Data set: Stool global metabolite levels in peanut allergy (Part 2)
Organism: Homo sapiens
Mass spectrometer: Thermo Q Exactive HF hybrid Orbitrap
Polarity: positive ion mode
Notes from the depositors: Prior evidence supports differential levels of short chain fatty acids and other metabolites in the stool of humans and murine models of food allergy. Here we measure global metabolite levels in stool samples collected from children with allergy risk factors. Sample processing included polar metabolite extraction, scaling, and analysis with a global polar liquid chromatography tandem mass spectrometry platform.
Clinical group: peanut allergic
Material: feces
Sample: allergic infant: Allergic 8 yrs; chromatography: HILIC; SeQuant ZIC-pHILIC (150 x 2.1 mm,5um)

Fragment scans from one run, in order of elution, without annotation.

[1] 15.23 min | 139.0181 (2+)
'56.9657': 100; '79.3567': 33; '77.9396': 31; '86.7362': 31; '86.7306': 29; '72.8611': 27; '79.3298': 26; '75.9901': 24; '82.9232': 24; '82.8947': 24; '79.4826': 23; '69.9400': 22; '73.0081': 21; '95.1886': 21; '76.0151': 20; '79.3620': 20; '104.9396': 20; '86.3606': 19; '95.3541': 19; '70.0491': 19; '79.4891': 19; '69.9175': 18; '87.1235': 18; '95.4272': 17; '76.1667': 17; '72.8572': 17; '72.9911': 16; '77.7815': 16

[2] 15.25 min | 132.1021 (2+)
'86.0971': 100; '95.1691': 6; '72.8454': 5; '72.8667': 5; '90.7934': 4; '96.2186': 4; '69.9227': 4; '76.0007': 4; '154.8880': 4; '132.1021': 4; '75.9778': 4; '69.9032': 4; '86.7134': 4; '86.6369': 4; '79.3113': 4; '70.6899': 4; '72.9237': 4; '82.9478': 4; '95.1365': 4; '79.4145': 3; '99.8690': 3; '76.0942': 3; '77.9393': 3; '79.2931': 3; '75.9376': 3; '116.2618': 3; '58.9324': 3; '137.0572': 3

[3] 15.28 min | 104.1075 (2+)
'104.1075': 100; '60.0816': 22; '58.0661': 3; '86.0608': 1; '72.2870': 1

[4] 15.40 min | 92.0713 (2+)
'92.0713': 100; '74.0607': 91; '56.0504': 76; '75.8837': 9; '70.0166': 9; '107.8717': 8; '79.2437': 8; '75.9893': 7; '76.0411': 7; '72.7031': 7; '76.1089': 7; '67.0335': 7; '64.5780': 7; '72.8434': 7; '64.4110': 7; '72.7561': 7; '75.9763': 7; '75.8745': 6; '77.9382': 6; '79.1569': 6; '76.1033': 6; '69.8397': 6; '77.9336': 6; '82.7254': 6; '67.1276': 6; '87.9627': 6; '69.8096': 6; '82.9855': 6

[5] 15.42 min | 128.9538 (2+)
'128.9537': 100; '62.9825': 17; '121.7746': 4; '77.9350': 4; '76.1609': 3; '79.4946': 3; '83.0156': 3; '79.4455': 3; '95.2149': 3; '79.4360': 3; '96.2169': 3; '79.3487': 3; '79.3819': 3; '72.8407': 3; '76.1012': 3; '72.8160': 2; '90.9463': 2; '79.4299': 2; '130.6797': 2; '76.1368': 2; '79.4712': 2; '72.9975': 2; '61.0284': 2; '54.7344': 2; '82.8723': 2; '67.2969': 2; '110.5312': 2; '55.6986': 2

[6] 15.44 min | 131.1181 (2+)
'114.0918': 100; '72.0816': 56; '131.1179': 22; '72.0453': 11; '79.1795': 4; '79.1639': 4; '86.4729': 3; '75.8439': 3; '86.3572': 3; '69.8171': 3; '69.7790': 3; '82.7356': 3; '94.8892': 3

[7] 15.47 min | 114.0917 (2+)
'114.0917': 100; '79.0547': 7; '69.0707': 5; '96.0813': 5; '72.0817': 2; '55.0552': 1; '86.1569': 1; '78.8277': 1; '97.0650': 1; '68.0502': 1; '72.0450': 1; '107.8686': 1; '75.4776': 1; '70.6870': 1; '90.2110': 1; '82.3702': 1; '78.8866': 1; '69.4120': 1; '78.8092': 1; '75.5089': 1; '54.1221': 1; '121.7767': 1; '99.1787': 1; '77.9341': 1; '78.7935': 1; '64.4092': 1; '78.7292': 1; '94.4648': 1

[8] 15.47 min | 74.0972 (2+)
'74.0972': 100; '56.0504': 4; '78.2258': 1; '78.2504': 1; '58.9330': 1; '85.4949': 1; '89.5512': 1; '78.2792': 1; '85.5297': 1; '85.5841': 1; '70.6942': 1; '89.5206': 1; '81.8178': 1; '71.8884': 1; '85.5612': 1; '78.3224': 1; '81.7647': 1; '71.8416': 1; '83.4854': 1; '85.5216': 1; '54.1251': 1; '78.2840': 1; '77.9386': 1; '53.5140': 1; '93.8321': 1; '64.4109': 1; '68.9409': 1; '68.8834': 1

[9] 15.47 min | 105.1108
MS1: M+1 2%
'105.1109': 100; '61.0850': 12; '60.0817': 8; '78.8941': 2; '78.8696': 1; '78.9296': 1; '78.9448': 1; '78.8858': 1; '59.0691': 1

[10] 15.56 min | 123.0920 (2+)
'123.0919': 100; '108.0685': 6; '100.0245': 4; '82.0658': 1; '80.0501': 1; '118.0350': 1; '83.2505': 1; '86.3583': 1; '76.3137': 1; '79.6488': 1; '55.0551': 1; '73.0645': 1; '76.2082': 1; '83.2186': 1; '76.3407': 1; '70.2044': 1; '79.6306': 1; '72.9259': 1; '96.2226': 1; '100.0182': 1; '73.0043': 1; '70.1284': 1; '73.1144': 1; '79.6712': 1; '95.0610': 1; '83.1303': 1; '107.8785': 1; '82.0145': 1

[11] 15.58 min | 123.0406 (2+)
'100.0248': 100; '108.0685': 71; '82.0658': 25; '55.0550': 23; '80.0503': 13; '118.0353': 13; '79.5779': 9; '77.9390': 9; '73.0898': 8; '82.0148': 8; '76.1910': 8; '70.6937': 8; '64.4134': 8; '73.0331': 7; '79.5197': 7; '76.2477': 7; '95.0608': 7

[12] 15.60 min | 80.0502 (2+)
'80.0502': 100; '53.0395': 1
